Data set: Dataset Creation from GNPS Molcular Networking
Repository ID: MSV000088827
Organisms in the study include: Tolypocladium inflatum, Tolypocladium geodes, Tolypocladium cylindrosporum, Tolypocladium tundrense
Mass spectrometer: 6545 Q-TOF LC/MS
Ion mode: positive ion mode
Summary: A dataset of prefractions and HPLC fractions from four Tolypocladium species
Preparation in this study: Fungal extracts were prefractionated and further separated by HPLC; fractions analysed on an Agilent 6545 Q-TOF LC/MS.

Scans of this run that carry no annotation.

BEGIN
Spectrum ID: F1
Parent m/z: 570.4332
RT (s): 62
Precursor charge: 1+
220.1288=5
312.2269=29
397.2851=16
466.9742=12
491.5750=3
494.7625=32
525.3734=9
527.7471=6
550.7482=4
570.4315=100
END

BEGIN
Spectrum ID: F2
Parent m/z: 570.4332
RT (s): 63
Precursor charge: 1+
129.1009=32
312.2268=40
526.3757=6
553.4050=11
570.4348=100
END

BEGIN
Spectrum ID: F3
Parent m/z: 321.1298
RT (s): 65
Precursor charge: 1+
276.8476=17
321.1295=100
END

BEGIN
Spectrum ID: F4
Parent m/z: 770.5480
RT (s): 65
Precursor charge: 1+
331.2596=3
428.1829=5
441.3017=4
441.7545=2
526.3560=2
593.3957=3
658.8406=2
671.7305=14
675.2650=12
704.7958=11
726.9243=14
733.7016=5
770.5469=100
END

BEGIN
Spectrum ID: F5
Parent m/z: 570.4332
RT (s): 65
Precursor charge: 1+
174.1559=14
311.3370=2
475.2773=4
525.6217=1
535.6457=7
544.1298=5
570.4297=100
END

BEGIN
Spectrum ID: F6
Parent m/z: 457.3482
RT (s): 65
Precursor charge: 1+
174.1605=18
175.1634=19
199.1402=35
346.8153=13
372.8257=17
410.9514=17
412.2881=13
442.1725=25
448.2990=30
457.3484=100
END

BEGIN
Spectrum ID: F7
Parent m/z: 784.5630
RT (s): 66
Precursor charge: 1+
102.0898=3
187.1447=1
215.1370=4
283.1981=1
289.3583=1
328.2165=2
385.2364=1
522.1409=1
580.3056=1
611.4076=2
612.4149=4
701.9135=1
711.2120=1
716.7071=1
739.4970=1
764.3493=4
772.7719=1
773.0175=3
777.7248=1
784.5641=100
END

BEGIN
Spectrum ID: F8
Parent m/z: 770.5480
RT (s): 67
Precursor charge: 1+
508.3419=9
526.3569=3
551.3273=2
640.6497=3
666.2557=2
668.8224=8
709.6495=10
718.2243=5
733.7092=25
734.0557=12
739.5033=4
752.5521=2
757.9824=4
762.6624=10
770.5453=100
END

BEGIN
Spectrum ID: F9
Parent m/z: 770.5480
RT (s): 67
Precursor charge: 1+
58.0642=42
70.0638=2
125.1089=21
137.0666=13
187.1516=32
199.1444=9
215.1397=100
270.1855=2
284.2138=4
328.2212=42
329.2338=5
365.2304=16
375.1064=24
385.2835=14
413.3054=25
442.0832=7
446.1476=13
460.0759=10
497.2385=19
659.3618=17
675.9339=22
738.5018=20
END

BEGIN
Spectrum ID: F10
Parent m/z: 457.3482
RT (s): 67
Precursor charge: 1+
58.0645=100
86.0962=92
106.1960=6
112.0757=17
END

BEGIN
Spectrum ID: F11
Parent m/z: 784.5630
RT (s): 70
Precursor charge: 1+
58.0644=8
187.1447=2
199.1797=4
329.2273=1
424.3025=3
441.3056=2
445.1722=1
526.3477=1
666.8030=1
725.5748=8
741.5619=2
777.9521=3
784.5608=100
END

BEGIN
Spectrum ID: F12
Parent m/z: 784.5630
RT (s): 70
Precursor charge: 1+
58.0667=25
102.0898=37
174.1581=21
187.1433=33
201.1223=42
215.1396=36
216.1413=18
227.1706=18
259.2140=33
328.2209=51
329.2269=20
344.2635=23
394.2311=24
397.2802=35
413.2733=71
441.3051=67
442.3090=39
508.3505=22
509.3467=21
526.3539=69
593.4001=35
784.5626=100
END

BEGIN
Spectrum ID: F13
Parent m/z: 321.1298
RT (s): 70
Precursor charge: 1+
219.8964=16
247.9369=5
259.7852=7
261.1103=1
290.7964=2
321.1276=100
END

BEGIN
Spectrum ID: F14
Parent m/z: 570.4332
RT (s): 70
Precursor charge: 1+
312.2253=41
320.8767=39
449.1400=24
525.3749=27
570.4365=100
END

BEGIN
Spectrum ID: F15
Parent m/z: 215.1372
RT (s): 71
58.0643=70
84.9582=100
96.9250=45
98.9229=60
140.9151=89
END

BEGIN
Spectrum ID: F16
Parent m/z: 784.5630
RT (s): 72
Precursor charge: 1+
187.1404=7
227.1713=3
318.1363=6
508.3497=1
593.3992=4
683.2867=2
716.6420=4
756.4083=2
772.7720=2
773.0264=4
784.5650=100
END

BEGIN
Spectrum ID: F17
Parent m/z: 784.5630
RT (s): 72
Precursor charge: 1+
157.1346=16
174.1590=52
187.1399=17
215.1359=17
328.2200=39
362.0111=18
395.2579=43
405.2788=51
423.2950=16
441.3046=88
455.3031=17
481.3378=25
498.3246=21
508.3450=45
526.3629=23
637.6781=34
656.0164=17
684.4381=29
712.5020=33
724.5344=24
741.7995=16
784.5580=100
END

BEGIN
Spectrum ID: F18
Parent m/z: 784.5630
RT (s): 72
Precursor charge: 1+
58.0655=10
84.0824=12
87.0535=9
87.0983=18
174.1578=13
187.1452=100
199.1423=8
211.1414=14
215.1368=69
216.1421=15
225.1193=27
259.2148=9
282.1830=17
310.2097=19
328.2215=73
340.2197=6
365.1562=12
395.2632=8
441.2949=22
442.3034=21
504.1132=15
757.3644=8
END

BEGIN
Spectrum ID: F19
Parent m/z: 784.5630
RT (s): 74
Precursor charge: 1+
129.1005=50
164.0282=21
215.1365=58
284.1926=49
329.2214=38
369.2472=48
413.2767=32
414.2780=34
441.3024=72
499.3717=24
509.3540=33
526.3480=27
527.3605=100
551.3439=29
573.6447=24
612.4147=50
682.4368=59
682.7534=22
740.5037=75
756.7244=30
767.4396=47
784.5589=83
END

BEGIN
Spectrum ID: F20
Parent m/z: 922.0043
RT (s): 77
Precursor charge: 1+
765.7458=7
811.2819=3
830.6383=8
833.8164=15
922.0054=100
END

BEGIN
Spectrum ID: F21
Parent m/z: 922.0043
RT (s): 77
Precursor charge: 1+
175.9881=23
176.0149=2
221.9502=17
248.9188=6
493.2182=23
652.7894=15
732.1833=6
800.7464=12
922.0106=100
END

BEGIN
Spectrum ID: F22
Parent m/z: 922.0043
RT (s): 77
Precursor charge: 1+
60.0455=19
229.9192=12
277.9583=5
299.9314=18
321.9291=9
409.2109=41
454.9467=14
506.7197=27
516.2548=8
545.9552=16
547.9653=13
565.9626=10
655.9630=13
664.1047=10
676.9892=22
678.0126=4
694.5077=5
728.5848=6
735.0667=17
789.0570=4
789.9871=27
922.0105=100
END

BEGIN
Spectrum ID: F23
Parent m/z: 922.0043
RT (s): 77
545.9485=5
748.6867=2
808.5721=5
855.7722=3
884.8901=6
898.3450=15
922.0079=100
END

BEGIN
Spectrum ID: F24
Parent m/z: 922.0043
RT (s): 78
242.9224=7
548.2392=8
653.2953=8
678.4108=3
704.1804=13
769.9772=9
772.7364=33
789.9749=4
878.4278=8
903.4670=10
922.0018=100
END

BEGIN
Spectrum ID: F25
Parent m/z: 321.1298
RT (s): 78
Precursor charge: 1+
64.9787=5
188.8221=33
220.8718=6
264.1263=37
321.1280=100
END

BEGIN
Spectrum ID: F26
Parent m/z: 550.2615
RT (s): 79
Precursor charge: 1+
73.0304=17
158.9626=12
350.8909=4
416.7496=42
507.6923=20
550.2619=100
END

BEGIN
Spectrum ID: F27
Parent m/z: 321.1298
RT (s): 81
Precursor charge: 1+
192.9893=5
230.8461=2
256.9019=11
276.8257=67
321.1268=100
END

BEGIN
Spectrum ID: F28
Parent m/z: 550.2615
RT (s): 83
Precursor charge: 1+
414.8324=13
420.7871=7
438.7489=12
458.7613=2
550.2617=100
END

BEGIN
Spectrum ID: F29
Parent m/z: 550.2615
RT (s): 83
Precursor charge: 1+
154.0624=15
168.9336=84
190.1046=76
195.0924=39
226.0774=41
254.1356=35
311.6620=14
326.0758=27
381.1884=53
384.1519=29
431.2202=5
478.2403=74
479.2425=72
494.2014=47
506.2298=100
522.2707=39
523.2845=17
550.2595=81
END

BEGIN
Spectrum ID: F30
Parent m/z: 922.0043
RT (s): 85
708.2946=19
722.6174=6
789.2523=5
803.5487=37
854.7770=6
891.0934=29
922.0070=100
END

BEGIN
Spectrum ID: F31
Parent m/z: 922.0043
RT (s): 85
305.1227=11
789.9805=2
790.9910=3
802.2900=5
843.4012=4
886.5090=6
922.0062=100
END

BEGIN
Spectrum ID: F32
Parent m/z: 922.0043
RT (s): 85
226.1506=18
248.9967=8
277.1189=25
298.1623=11
340.9186=5
391.9360=12
419.2463=27
590.7607=21
621.8837=19
657.9668=12
677.9810=40
761.3488=11
789.9939=23
799.8696=37
833.0932=15
846.3380=17
904.2606=6
922.0084=100
END

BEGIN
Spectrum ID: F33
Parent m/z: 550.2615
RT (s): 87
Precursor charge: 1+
506.8866=13
545.2990=15
550.2624=100
END

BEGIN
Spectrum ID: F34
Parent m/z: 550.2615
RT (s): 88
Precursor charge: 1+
82.9463=8
196.1059=4
255.0956=30
442.6974=7
484.7953=8
518.1605=12
532.2152=14
550.2615=100
END

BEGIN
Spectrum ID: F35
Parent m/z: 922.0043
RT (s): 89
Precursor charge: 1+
691.2239=6
814.6761=16
922.0024=100
END

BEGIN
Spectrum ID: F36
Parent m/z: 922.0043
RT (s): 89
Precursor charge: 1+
506.2608=13
565.9634=4
678.9824=21
679.0358=2
727.2312=3
789.9846=10
813.3491=7
818.3604=7
876.4926=2
922.0029=100
END

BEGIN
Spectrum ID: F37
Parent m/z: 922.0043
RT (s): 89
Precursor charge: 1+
158.9625=5
167.9405=6
186.0861=30
250.9107=21
320.9135=22
537.3425=62
545.9552=13
565.9469=14
569.2585=14
657.9630=30
677.9681=95
679.9589=21
699.2976=27
741.4595=49
789.9871=65
790.9800=27
902.0042=23
904.5323=35
922.0012=100
END

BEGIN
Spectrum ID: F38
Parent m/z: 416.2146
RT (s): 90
315.1631=25
354.1798=13
355.8075=4
372.1920=26
372.8082=5
388.2470=28
401.2220=2
416.2143=100
END

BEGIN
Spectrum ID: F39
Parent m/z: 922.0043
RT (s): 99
215.1367=12
287.1523=2
468.2815=4
596.2604=9
686.4112=7
692.2752=17
922.0041=100
END

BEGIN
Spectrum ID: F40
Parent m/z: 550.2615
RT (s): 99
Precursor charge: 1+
286.1505=10
504.8148=9
531.7341=5
550.2605=100
END

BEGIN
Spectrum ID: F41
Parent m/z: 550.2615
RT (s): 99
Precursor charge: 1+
123.9413=19
274.7029=11
319.1488=62
373.7340=23
392.1555=32
416.1852=14
425.2145=13
449.1759=22
478.2472=12
488.2280=12
494.2060=56
506.2323=32
507.2382=41
522.2640=100
523.1230=5
550.2548=79
END

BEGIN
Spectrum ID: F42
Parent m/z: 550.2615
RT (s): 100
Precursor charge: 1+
169.0931=44
193.0925=100
219.0819=5
249.1085=33
290.1515=23
379.1658=66
421.1697=25
465.2108=41
477.6762=34
478.2451=14
489.2292=15
506.2222=22
513.2041=34
522.2660=44
523.2715=14
550.2645=73
END

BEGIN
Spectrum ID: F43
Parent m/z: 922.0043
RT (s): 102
316.1442=9
317.0533=13
361.9449=3
433.6796=15
657.9579=11
726.3259=26
740.9164=6
750.3020=4
789.9944=6
790.9813=7
842.6893=5
854.8293=16
880.0442=5
922.0068=100
END

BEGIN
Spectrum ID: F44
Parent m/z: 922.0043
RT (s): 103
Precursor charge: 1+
720.5825=21
736.3013=28
739.3691=3
754.3071=42
796.7041=6
838.6213=3
879.8085=12
900.8375=28
914.3989=3
922.0062=100
END

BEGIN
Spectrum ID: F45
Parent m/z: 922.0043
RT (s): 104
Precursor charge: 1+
236.9597=2
356.0471=30
503.8309=11
767.1908=6
781.6857=6
901.3682=3
914.9822=14
922.0089=100
END

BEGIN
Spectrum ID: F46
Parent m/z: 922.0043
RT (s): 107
832.1305=5
845.7789=5
858.4991=13
893.4658=4
904.5881=4
915.3290=10
922.0060=100
END

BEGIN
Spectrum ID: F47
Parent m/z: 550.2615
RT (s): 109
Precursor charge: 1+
460.2253=13
485.3387=2
508.2498=15
550.2620=100
END

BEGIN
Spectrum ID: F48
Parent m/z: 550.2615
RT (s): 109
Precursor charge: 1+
71.0713=100
86.0247=37
174.0664=9
177.0819=4
200.1412=25
212.8228=34
290.1349=32
294.1190=18
310.0446=21
312.8142=54
332.1592=53
END

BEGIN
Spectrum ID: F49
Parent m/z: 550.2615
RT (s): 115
235.0772=7
235.0960=2
444.7583=15
550.2609=100
END

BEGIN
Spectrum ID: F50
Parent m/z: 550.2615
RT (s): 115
100.0747=100
163.1480=39
334.1577=19
384.2691=37
478.2348=61
486.2272=3
506.2307=67
522.2580=77
523.2661=33
534.2626=48
550.2592=47
END

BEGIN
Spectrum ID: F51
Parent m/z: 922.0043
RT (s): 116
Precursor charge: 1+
307.6182=35
826.5434=31
920.2245=9
922.0048=100
END

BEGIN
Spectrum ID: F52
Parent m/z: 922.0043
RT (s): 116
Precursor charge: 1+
250.9123=4
550.2999=17
705.0146=14
721.4006=4
756.3865=13
894.4431=18
922.0066=100
END

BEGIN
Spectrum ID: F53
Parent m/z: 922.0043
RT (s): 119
921.9636=3
922.0080=100
922.0630=34
END

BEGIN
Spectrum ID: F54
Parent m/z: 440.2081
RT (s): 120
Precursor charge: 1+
263.0089=25
302.1410=100
303.1354=99
303.8773=25
304.1376=17
312.2040=29
321.1376=25
373.7750=45
440.2109=87
END

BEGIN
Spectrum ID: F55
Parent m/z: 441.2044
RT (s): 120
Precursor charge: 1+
168.9373=9
245.0970=11
303.1342=32
339.1515=31
340.0658=5
378.7631=8
379.7936=8
441.2072=100
END

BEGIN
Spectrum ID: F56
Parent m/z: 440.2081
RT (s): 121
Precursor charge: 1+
66.9177=14
115.0858=23
244.0974=12
246.1010=15
303.1346=97
304.1505=44
305.1385=14
339.1567=23
364.1890=33
440.2087=100
END

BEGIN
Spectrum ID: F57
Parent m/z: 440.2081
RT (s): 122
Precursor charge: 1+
244.0993=11
303.1352=100
303.3625=3
304.1377=11
308.9930=7
339.1555=20
340.1621=9
423.8124=10
440.2036=61
END

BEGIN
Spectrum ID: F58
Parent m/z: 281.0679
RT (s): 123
76.8972=35
115.9727=16
121.0618=100
122.0681=97
158.9932=16
177.0221=74
179.0249=10
235.0634=62
264.8260=4
267.1697=18
END

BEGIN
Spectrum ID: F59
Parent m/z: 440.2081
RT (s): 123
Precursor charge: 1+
86.0992=10
121.0615=52
302.1291=9
303.1362=100
304.1418=56
339.1589=15
340.0723=16
382.7301=21
396.8003=7
440.2086=46
END

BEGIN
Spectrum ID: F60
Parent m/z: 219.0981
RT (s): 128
113.9078=52
128.8703=100
144.8697=12
158.8651=41
172.8622=3
187.8528=19
END

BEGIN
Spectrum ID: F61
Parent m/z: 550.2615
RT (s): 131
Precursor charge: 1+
348.7529=31
400.6915=22
485.6836=10
550.2619=100
END

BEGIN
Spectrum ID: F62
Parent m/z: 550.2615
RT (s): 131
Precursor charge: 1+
125.9962=35
193.0955=5
247.1271=85
306.1595=68
376.7910=45
478.2425=100
479.2415=21
END

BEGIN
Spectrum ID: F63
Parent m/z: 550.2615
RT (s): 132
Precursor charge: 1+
367.0735=2
421.1838=8
485.7149=3
500.8952=10
507.2328=31
508.6714=8
514.1425=15
550.2623=100
END
